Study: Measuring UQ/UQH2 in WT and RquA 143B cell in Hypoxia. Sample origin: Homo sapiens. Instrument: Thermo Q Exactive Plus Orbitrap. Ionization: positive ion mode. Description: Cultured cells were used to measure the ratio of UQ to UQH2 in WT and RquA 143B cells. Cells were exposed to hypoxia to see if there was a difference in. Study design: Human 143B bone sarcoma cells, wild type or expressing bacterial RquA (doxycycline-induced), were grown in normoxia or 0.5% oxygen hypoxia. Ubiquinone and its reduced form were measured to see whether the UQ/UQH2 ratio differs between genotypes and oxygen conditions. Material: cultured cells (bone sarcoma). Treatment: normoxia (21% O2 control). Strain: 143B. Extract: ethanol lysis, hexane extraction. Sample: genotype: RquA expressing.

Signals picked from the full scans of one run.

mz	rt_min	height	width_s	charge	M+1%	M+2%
814.625	6.15	9.5e4	2	-	-	-
799.655	6.16	5.7e4	8	-	-	-
804.567	6.17	4.1e4	5	1	58	-
842.661	6.17	4.0e4	1	-	-	-
602.617	6.18	5.9e4	4	-	-	-
846.654	6.18	4.4e4	2	-	-	-
608.570	6.18	4.8e4	22	-	-	-
776.629	6.19	7.3e4	2	-	-	-
704.558	6.19	5.7e4	3	-	-	-
842.623	6.19	4.6e4	1	-	-	-
730.551	6.21	5.1e4	2	-	-	-
700.517	6.22	8.2e4	11	1	56	-
702.526	6.22	4.0e4	15	-	-	-
602.618	6.22	4.9e4	2	-	-	-
704.561	6.23	5.3e4	1	-	-	-
776.639	6.25	7.6e4	10	-	-	-
817.585	6.25	7.5e4	8	-	-	-
704.558	6.25	5.8e4	2	-	-	-
846.660	6.26	4.6e4	5	-	-	-
814.632	6.27	1.0e5	7	-	-	-
865.680	6.27	4.5e4	15	-	-	-
617.635	6.27	4.2e4	1	-	-	-
847.677	6.28	4.1e4	24	-	-	-
704.555	6.31	6.0e4	3	-	-	-
730.567	6.32	5.0e4	1	-	-	-
601.613	6.33	4.6e4	7	-	-	-
617.644	6.33	4.5e4	48	-	-	-
814.630	6.33	1.1e5	3	-	-	-
776.639	6.33	8.3e4	9	1	25	-
862.641	6.33	6.8e4	51	-	-	-
602.620	6.33	6.7e4	10	-	-	-
640.632	6.33	6.4e4	18	-	-	-
704.553	6.33	5.5e4	2	-	-	-
799.653	6.33	5.3e4	4	-	-	-
871.688	6.33	4.5e4	8	-	-	-
890.691	6.33	4.4e4	18	-	-	-
636.585	6.33	4.4e4	21	-	-	-
845.682	6.33	3.9e4	12	-	-	-
799.633	6.34	4.2e4	1	-	-	-
879.629	6.36	4.5e4	14	-	-	-
730.560	6.37	5.4e4	3	-	-	-
842.623	6.37	4.2e4	3	1	55	-
861.625	6.40	5.6e4	2	-	-	-
861.634	6.41	6.7e4	18	-	-	-
799.653	6.41	4.8e4	4	-	-	-
814.634	6.41	9.8e4	4	-	-	-
817.587	6.42	7.4e4	18	-	-	-
842.635	6.43	4.1e4	2	-	-	-
814.620	6.44	8.4e4	3	-	-	-
814.634	6.45	9.9e4	9	-	-	-
722.512	6.45	9.2e4	1	-	-	-
730.554	6.45	5.7e4	1	-	-	-
846.668	6.46	5.5e4	27	-	-	-
799.653	6.46	4.6e4	5	-	-	-
640.646	6.46	6.2e4	3	-	-	-
704.551	6.46	5.2e4	3	-	-	-
842.619	6.46	4.5e4	3	-	-	-
879.640	6.46	4.4e4	2	-	-	-
722.491	6.47	8.7e4	1	-	-	-
640.632	6.48	5.5e4	2	-	-	-
704.559	6.48	4.6e4	2	-	-	-
874.796	6.49	5.1e4	7	-	-	-
895.709	6.49	4.5e4	10	-	-	-
602.621	6.50	6.0e4	7	-	-	-
799.632	6.50	4.0e4	2	-	-	-
842.625	6.50	4.0e4	1	-	-	-
722.492	6.52	9.6e4	2	-	-	-
848.771	6.52	4.8e4	4	-	-	-
869.695	6.52	5.4e4	6	1	59	-
842.623	6.53	4.2e4	1	-	-	-
776.640	6.54	7.2e4	19	-	-	-
704.559	6.54	4.6e4	2	-	-	-
853.724	6.54	7.5e4	6	1	56	29
602.615	6.54	5.4e4	2	-	-	-
606.633	6.57	4.0e4	4	-	-	-
602.624	6.57	5.8e4	1	-	-	-
836.241	6.58	8.7e4	7	-	-	-
722.511	6.58	7.5e4	31	-	-	-
730.552	6.58	5.4e4	6	-	-	-
708.540	6.58	4.2e4	1	-	-	-
827.707	6.58	5.1e4	7	1	61	-
843.686	6.59	3.9e4	3	-	-	-
849.666	6.61	4.7e4	10	-	-	-
667.643	6.61	4.9e4	26	-	-	-
704.549	6.62	5.0e4	7	-	-	-
668.620	6.62	6.4e4	32	1	47	-
799.653	6.62	4.1e4	2	-	-	-
664.619	6.63	5.6e4	28	-	-	-
602.609	6.63	5.1e4	2	-	-	-
708.536	6.64	5.1e4	9	-	-	-
842.619	6.64	4.3e4	9	-	-	-
638.607	6.64	1.4e5	30	1	46	-
879.630	6.64	5.6e4	15	-	-	-
696.653	6.65	4.2e4	24	-	-	-
666.638	6.66	9.2e4	26	-	-	-
814.634	6.66	8.8e4	6	-	-	-
640.642	6.66	8.0e4	38	-	-	-
849.689	6.66	5.1e4	15	-	-	-
704.558	6.67	4.2e4	1	-	-	-
814.619	6.71	8.5e4	2	-	-	-
730.559	6.71	4.4e4	1	-	-	-
845.682	6.74	4.5e4	24	-	-	-
616.640	6.74	1.4e5	29	-	-	-
602.623	6.74	6.4e4	18	-	-	-
861.635	6.74	6.2e4	36	-	-	-
814.634	6.76	8.9e4	3	-	-	-
814.634	6.79	8.3e4	1	-	-	-
799.653	6.82	4.3e4	1	-	-	-
730.556	6.82	4.9e4	3	1	45	-
799.634	6.85	4.0e4	3	-	-	-
839.639	6.86	4.0e4	7	-	-	-
616.630	6.86	8.9e4	2	-	-	-
814.618	6.88	8.4e4	6	-	-	-
606.630	6.88	4.0e4	2	-	-	-
616.630	6.91	1.0e5	1	-	-	-
730.555	6.91	5.3e4	5	-	-	-
664.456	6.91	4.8e4	51	-	-	-
814.635	6.93	9.7e4	4	-	-	-
708.535	6.93	5.3e4	18	-	-	-
603.527	6.93	4.4e4	37	-	-	-
846.653	6.93	4.0e4	12	-	-	-
842.614	6.94	4.1e4	3	-	-	-
825.673	6.94	4.1e4	1	-	-	-
814.619	6.96	8.2e4	3	-	-	-
602.626	6.96	5.7e4	1	-	-	-
704.549	6.96	5.4e4	18	-	-	-
629.641	6.99	9.8e4	94	-	-	-
908.772	6.99	5.9e4	6	-	-	-
902.823	6.99	6.5e4	6	-	-	-
923.745	7.00	5.9e4	6	1	70	42
730.550	7.00	5.6e4	10	-	-	-
907.773	7.01	9.0e4	6	-	-	-
603.534	7.01	5.3e4	7	-	-	-
881.757	7.04	1.5e5	7	1	62	19
897.728	7.04	9.5e4	7	1	61	-
876.808	7.05	1.1e5	7	1	54	-
825.675	7.05	4.1e4	4	-	-	-
814.618	7.08	7.1e4	3	-	-	-
602.614	7.08	5.3e4	2	-	-	-
603.528	7.08	4.8e4	3	-	-	-
704.545	7.09	5.3e4	8	-	-	-
871.706	7.10	7.4e4	8	1	58	33
814.620	7.11	7.8e4	2	-	-	-
855.740	7.12	9.1e4	6	1	58	18
730.546	7.15	5.6e4	2	-	-	-
842.619	7.15	4.1e4	6	-	-	-
602.622	7.15	5.7e4	20	-	-	-
730.556	7.15	5.0e4	5	1	34	-
603.533	7.15	4.4e4	7	-	-	-
704.553	7.15	4.8e4	3	-	-	-
704.547	7.19	4.2e4	1	-	-	-
814.634	7.21	9.2e4	7	-	-	-
730.562	7.21	4.9e4	2	1	44	-
730.552	7.22	5.2e4	2	-	-	-
825.674	7.24	4.4e4	5	-	-	-
730.559	7.24	6.0e4	8	-	-	-
617.644	7.25	4.5e4	42	-	-	-
825.675	7.28	4.5e4	3	-	-	-
844.621	7.28	4.2e4	17	-	-	-
842.619	7.30	4.9e4	9	-	-	-
603.529	7.30	4.6e4	8	-	-	-
616.641	7.31	1.2e5	8	-	-	-
798.624	7.31	1.1e5	2	-	-	-
730.546	7.31	5.8e4	2	-	-	-
704.551	7.31	5.2e4	14	-	-	-
846.649	7.31	4.0e4	13	-	-	-
798.648	7.32	1.2e5	2	-	-	-
830.558	7.32	4.5e4	102	1	46	-
708.539	7.33	4.9e4	65	-	-	-
825.652	7.38	4.0e4	2	-	-	-
798.647	7.38	1.2e5	4	-	-	-
798.625	7.39	1.1e5	2	-	-	-
730.558	7.39	5.9e4	27	-	-	-
764.517	7.40	8.1e4	7	-	-	-
861.634	7.40	6.3e4	18	-	-	-
825.676	7.41	4.9e4	7	-	-	-
825.653	7.44	4.0e4	2	-	-	-
842.620	7.47	4.4e4	3	-	-	-
845.680	7.47	4.2e4	7	-	-	-
798.648	7.48	1.1e5	2	-	-	-
798.625	7.48	1.1e5	4	-	-	-
846.655	7.54	4.1e4	6	-	-	-
825.677	7.54	4.5e4	4	-	-	-
764.516	7.54	7.9e4	8	-	-	-
616.640	7.57	1.2e5	16	-	-	-
798.625	7.57	1.2e5	3	-	-	-
825.676	7.62	4.3e4	1	-	-	-
825.652	7.63	3.9e4	3	-	-	-
798.528	7.64	4.8e4	20	-	-	-
842.617	7.64	4.3e4	2	-	-	-
764.514	7.67	8.8e4	10	-	-	-
925.757	7.67	4.7e4	8	1	54	-
849.696	7.67	4.7e4	49	-	-	-
862.643	7.69	5.5e4	61	-	-	-
909.789	7.69	5.2e4	8	1	60	-
849.690	7.69	4.4e4	1	-	-	-
798.624	7.70	1.2e5	7	-	-	-
842.625	7.70	4.4e4	8	-	-	-
798.647	7.77	1.3e5	4	-	-	-
861.632	7.77	5.8e4	17	-	-	-
